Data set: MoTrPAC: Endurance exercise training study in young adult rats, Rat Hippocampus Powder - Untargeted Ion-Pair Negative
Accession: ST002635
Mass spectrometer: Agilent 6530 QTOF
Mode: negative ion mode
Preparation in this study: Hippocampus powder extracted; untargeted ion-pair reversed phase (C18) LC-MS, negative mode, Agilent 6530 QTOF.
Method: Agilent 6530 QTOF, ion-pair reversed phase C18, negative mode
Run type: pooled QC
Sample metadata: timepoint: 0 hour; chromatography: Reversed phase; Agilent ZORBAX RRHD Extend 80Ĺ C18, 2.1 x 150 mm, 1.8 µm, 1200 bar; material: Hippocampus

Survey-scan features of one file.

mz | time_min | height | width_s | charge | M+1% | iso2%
165.041 | 9.46 | 1.1e3 | 7 | - | - | -
521.105 | 9.47 | 2.7e3 | 13 | - | - | -
931.157 | 9.47 | 1.7e3 | 6 | 1 | 94 | 43
386.033 | 9.47 | 1.3e3 | 7 | - | - | -
546.106 | 9.47 | 1.1e3 | 10 | 1 | 45 | -
1038.083 | 9.47 | 9.5e2 | 18 | - | - | -
1017.123 | 9.49 | 1.3e3 | 7 | 1 | 43 | -
284.089 | 9.49 | 1.2e3 | 6 | - | - | -
209.030 | 9.49 | 9.5e2 | 14 | - | - | -
499.129 | 9.51 | 1.6e3 | 6 | - | - | -
976.117 | 9.51 | 1.6e3 | 11 | 1 | 52 | -
580.057 | 9.51 | 1.5e3 | 11 | - | - | -
543.086 | 9.51 | 1.1e3 | 14 | - | - | -
584.068 | 9.52 | 3.7e3 | 8 | - | - | -
781.098 | 9.52 | 2.9e3 | 7 | - | - | -
807.088 | 9.52 | 2.7e3 | 8 | 1 | 37 | -
1095.044 | 9.52 | 2.7e3 | 15 | - | - | -
977.142 | 9.52 | 1.9e3 | 4 | - | - | -
999.125 | 9.52 | 1.9e3 | 5 | - | - | -
314.018 | 9.52 | 1.7e3 | 7 | - | - | -
615.086 | 9.52 | 1.2e3 | 9 | - | - | -
505.061 | 9.52 | 1.2e3 | 8 | - | - | -
759.110 | 9.52 | 1.1e3 | 7 | - | - | -
1006.126 | 9.54 | 4.0e3 | 5 | 1 | 34 | -
984.142 | 9.54 | 3.0e3 | 6 | 1 | 61 | 21
387.041 | 9.54 | 1.8e3 | 9 | - | - | -
1004.117 | 9.54 | 1.8e3 | 6 | - | - | -
688.064 | 9.54 | 1.6e3 | 8 | - | - | -
1177.158 | 9.54 | 1.5e3 | 5 | 1 | 78 | -
585.084 | 9.54 | 1.5e3 | 7 | - | - | -
88.041 | 9.54 | 1.1e3 | 13 | - | - | -
742.044 | 9.54 | 1.0e3 | 7 | - | - | -
693.105 | 9.56 | 2.1e3 | 7 | - | - | -
415.034 | 9.56 | 2.1e3 | 7 | - | - | -
612.064 | 9.56 | 1.8e3 | 5 | - | - | -
410.047 | 9.56 | 1.8e3 | 7 | - | - | -
1000.116 | 9.56 | 1.7e3 | 5 | - | - | -
1028.107 | 9.56 | 1.6e3 | 5 | 1 | 72 | -
790.116 | 9.56 | 1.4e3 | 4 | - | - | -
740.118 | 9.56 | 1.0e3 | 8 | - | - | -
409.022 | 9.56 | 9.9e2 | 7 | - | - | -
1021.103 | 9.56 | 9.2e2 | 11 | - | - | -
456.049 | 9.57 | 2.3e3 | 5 | - | - | -
764.133 | 9.57 | 1.5e3 | 9 | - | - | -
708.105 | 9.57 | 1.4e3 | 10 | - | - | -
130.051 | 9.57 | 1.3e3 | 13 | - | - | -
467.092 | 9.59 | 1.5e3 | 7 | - | - | -
468.097 | 9.59 | 1.0e3 | 6 | - | - | -
681.092 | 9.59 | 1.0e3 | 7 | - | - | -
683.080 | 9.59 | 9.6e2 | 10 | - | - | -
618.086 | 9.61 | 2.8e3 | 6 | 1 | 33 | -
755.093 | 9.61 | 2.1e3 | 5 | - | - | -
509.102 | 9.61 | 1.6e3 | 9 | - | - | -
777.076 | 9.61 | 1.4e3 | 6 | - | - | -
510.106 | 9.61 | 1.2e3 | 10 | - | - | -
1147.147 | 9.61 | 1.1e3 | 4 | - | - | -
663.123 | 9.61 | 1.0e3 | 7 | - | - | -
497.101 | 9.62 | 4.1e3 | 7 | - | - | -
600.085 | 9.62 | 1.3e3 | 14 | - | - | -
1056.167 | 9.62 | 1.0e3 | 10 | - | - | -
566.122 | 9.64 | 3.6e3 | 8 | 1 | 40 | 26
498.105 | 9.64 | 3.6e3 | 5 | 1 | 38 | -
580.046 | 9.64 | 2.8e3 | 6 | - | - | -
1117.135 | 9.64 | 2.6e3 | 5 | 1 | 56 | 26
643.041 | 9.64 | 1.7e3 | 9 | - | - | -
718.088 | 9.64 | 1.7e3 | 7 | - | - | -
1139.118 | 9.64 | 1.7e3 | 8 | - | - | -
1084.092 | 9.64 | 1.3e3 | 6 | - | - | -
755.024 | 9.64 | 1.3e3 | 5 | - | - | -
710.986 | 9.64 | 1.2e3 | 5 | - | - | -
832.032 | 9.64 | 1.1e3 | 6 | - | - | -
396.054 | 9.64 | 1.0e3 | 5 | - | - | -
404.045 | 9.64 | 9.3e2 | 6 | - | - | -
810.050 | 9.66 | 3.9e3 | 5 | 1 | 30 | -
437.019 | 9.66 | 3.6e3 | 4 | - | - | -
382.101 | 9.66 | 3.5e3 | 6 | - | - | -
682.127 | 9.66 | 3.3e3 | 9 | 1 | 36 | -
228.998 | 9.66 | 2.4e3 | 6 | - | - | -
856.072 | 9.66 | 2.4e3 | 7 | - | - | -
275.017 | 9.66 | 2.4e3 | 4 | - | - | -
834.088 | 9.66 | 2.1e3 | 5 | 1 | 36 | -
459.001 | 9.66 | 2.0e3 | 5 | - | - | -
483.040 | 9.66 | 1.8e3 | 6 | - | - | -
1040.051 | 9.66 | 1.6e3 | 7 | - | - | -
157.012 | 9.66 | 1.2e3 | 6 | - | - | -
796.147 | 9.66 | 1.1e3 | 9 | - | - | -
426.026 | 9.66 | 9.7e2 | 5 | - | - | -
554.077 | 9.66 | 9.6e2 | 6 | - | - | -
1023.070 | 9.67 | 3.7e3 | 6 | 1 | 44 | -
694.003 | 9.67 | 2.7e3 | 6 | 1 | 33 | -
902.024 | 9.67 | 2.3e3 | 5 | 1 | 41 | -
924.006 | 9.67 | 2.2e3 | 5 | - | - | -
968.043 | 9.67 | 1.8e3 | 7 | 1 | 61 | -
689.003 | 9.67 | 1.7e3 | 7 | - | - | -
1045.053 | 9.67 | 1.7e3 | 7 | - | - | -
792.126 | 9.67 | 1.5e3 | 7 | - | - | -
480.982 | 9.67 | 1.5e3 | 5 | - | - | -
555.077 | 9.67 | 1.3e3 | 7 | - | - | -
945.988 | 9.67 | 1.1e3 | 5 | - | - | -
718.041 | 9.69 | 3.0e3 | 7 | - | - | -
1130.077 | 9.69 | 2.7e3 | 5 | 1 | 34 | 26
1137.026 | 9.69 | 2.3e3 | 4 | - | - | -
138.972 | 9.69 | 1.5e3 | 6 | - | - | -
990.030 | 9.69 | 1.1e3 | 4 | - | - | -
1031.119 | 9.69 | 1.0e3 | 8 | - | - | -
402.995 | 9.71 | 3.9e3 | 6 | - | - | -
868.001 | 9.71 | 3.8e3 | 4 | - | - | -
1108.093 | 9.71 | 3.6e3 | 6 | 1 | 46 | -
687.050 | 9.71 | 2.8e3 | 9 | - | - | -
929.008 | 9.71 | 2.4e3 | 5 | 1 | 27 | -
633.000 | 9.71 | 2.2e3 | 5 | - | - | -
678.097 | 9.71 | 2.0e3 | 6 | - | - | -
604.105 | 9.71 | 1.6e3 | 7 | 1 | 52 | -
1107.139 | 9.71 | 1.4e3 | 6 | - | - | -
306.940 | 9.71 | 1.4e3 | 7 | - | - | -
1159.016 | 9.71 | 1.4e3 | 4 | - | - | -
768.095 | 9.71 | 1.3e3 | 5 | - | - | -
962.067 | 9.71 | 1.2e3 | 7 | 1 | 87 | -
1054.165 | 9.71 | 1.1e3 | 5 | - | - | -
504.079 | 9.72 | 2.9e3 | 4 | - | - | -
694.128 | 9.72 | 1.8e3 | 15 | 1 | 28 | -
464.000 | 9.72 | 1.3e3 | 5 | - | - | -
152.002 | 9.74 | 1.7e3 | 5 | - | - | -
599.996 | 9.74 | 1.3e3 | 5 | - | - | -
1004.991 | 9.74 | 1.2e3 | 6 | - | - | -
806.995 | 9.74 | 1.2e3 | 6 | - | - | -
1065.004 | 9.74 | 9.4e2 | 8 | - | - | -
293.959 | 9.76 | 2.5e3 | 3 | - | - | -
1185.089 | 9.76 | 2.4e3 | 5 | 1 | 52 | 21
561.968 | 9.76 | 9.3e2 | 7 | - | - | -
659.935 | 9.77 | 2.2e3 | 6 | - | - | -
939.064 | 9.77 | 2.1e3 | 6 | 1 | 48 | -
763.037 | 9.77 | 1.2e3 | 4 | - | - | -
982.017 | 9.77 | 1.1e3 | 21 | - | - | -
59.015 | 9.77 | 1.1e3 | 4 | - | - | -
764.050 | 9.77 | 1.1e3 | 8 | - | - | -
539.985 | 9.79 | 2.8e3 | 7 | - | - | -
1057.953 | 9.79 | 2.8e3 | 5 | 1 | 37 | -
88.989 | 9.79 | 1.5e3 | 10 | - | - | -
1037.035 | 9.79 | 1.3e3 | 4 | - | - | -
779.883 | 9.79 | 1.2e3 | 4 | - | - | -
1156.983 | 9.79 | 9.6e2 | 4 | - | - | -
620.020 | 9.81 | 4.1e3 | 7 | 1 | 31 | -
862.018 | 9.81 | 2.8e3 | 6 | - | - | -
638.022 | 9.81 | 1.5e3 | 7 | - | - | -
709.113 | 9.81 | 1.3e3 | 6 | - | - | -
660.000 | 9.81 | 1.1e3 | 5 | - | - | -
762.086 | 9.82 | 3.3e3 | 5 | - | - | -
882.036 | 9.82 | 1.6e3 | 5 | - | - | -
1017.962 | 9.82 | 1.5e3 | 7 | - | - | -
96.961 | 9.84 | 3.5e3 | 13 | - | - | -
1104.046 | 9.84 | 1.8e3 | 4 | - | - | -
784.064 | 9.84 | 1.2e3 | 5 | - | - | -
556.905 | 9.84 | 1.2e3 | 3 | - | - | -
696.144 | 9.86 | 3.6e3 | 13 | 1 | 36 | -
782.022 | 9.86 | 3.4e3 | 11 | 1 | 22 | -
1160.913 | 9.86 | 2.1e3 | 6 | 1 | 39 | -
880.050 | 9.86 | 1.5e3 | 5 | - | - | -
545.974 | 9.86 | 1.3e3 | 8 | - | - | -
804.959 | 9.86 | 1.2e3 | 6 | - | - | -
1026.094 | 9.86 | 1.2e3 | 6 | - | - | -
742.989 | 9.86 | 1.1e3 | 6 | - | - | -
1062.948 | 9.87 | 3.3e3 | 4 | - | - | -
863.987 | 9.87 | 2.8e3 | 5 | 1 | 26 | -
436.958 | 9.87 | 2.2e3 | 6 | - | - | -
1169.097 | 9.87 | 1.8e3 | 5 | - | - | -
1143.978 | 9.87 | 1.5e3 | 7 | - | - | -
722.949 | 9.87 | 1.4e3 | 9 | - | - | -
807.150 | 9.87 | 1.2e3 | 8 | - | - | -
820.916 | 9.87 | 1.2e3 | 4 | - | - | -
1056.931 | 9.87 | 1.0e3 | 5 | - | - | -
641.203 | 9.87 | 9.0e2 | 8 | - | - | -
885.968 | 9.89 | 4.0e3 | 6 | 1 | 30 | -
1091.146 | 9.89 | 3.3e3 | 7 | 1 | 50 | -
720.012 | 9.89 | 3.0e3 | 7 | - | - | -
1025.001 | 9.89 | 2.1e3 | 5 | - | - | -
907.952 | 9.89 | 1.4e3 | 6 | - | - | -
1076.002 | 9.89 | 1.3e3 | 4 | - | - | -
1158.924 | 9.89 | 1.1e3 | 6 | - | - | -
951.140 | 9.89 | 9.2e2 | 8 | - | - | -
1134.017 | 9.91 | 4.3e3 | 7 | - | - | -
912.075 | 9.91 | 2.8e3 | 7 | 1 | 33 | -
739.007 | 9.91 | 1.8e3 | 6 | - | - | -
951.017 | 9.91 | 1.6e3 | 6 | - | - | -
736.009 | 9.91 | 1.6e3 | 7 | - | - | -
1021.078 | 9.91 | 1.5e3 | 6 | - | - | -
973.002 | 9.91 | 1.3e3 | 8 | - | - | -
1149.982 | 9.92 | 4.2e3 | 8 | 1 | 29 | 12
441.042 | 9.92 | 4.1e3 | 8 | - | - | -
807.046 | 9.92 | 3.1e3 | 8 | 1 | 34 | -
905.964 | 9.92 | 2.0e3 | 6 | - | - | -
706.987 | 9.92 | 1.9e3 | 7 | - | - | -
1147.039 | 9.92 | 1.5e3 | 7 | - | - | -
774.047 | 9.92 | 1.4e3 | 6 | - | - | -
787.057 | 9.92 | 1.0e3 | 5 | - | - | -
681.074 | 9.94 | 3.1e3 | 8 | 1 | 41 | -
537.999 | 9.94 | 2.8e3 | 8 | - | - | -
1136.024 | 9.94 | 2.8e3 | 6 | 1 | 38 | -
368.999 | 9.94 | 2.5e3 | 6 | - | - | -
869.061 | 9.94 | 2.0e3 | 9 | 1 | 42 | -
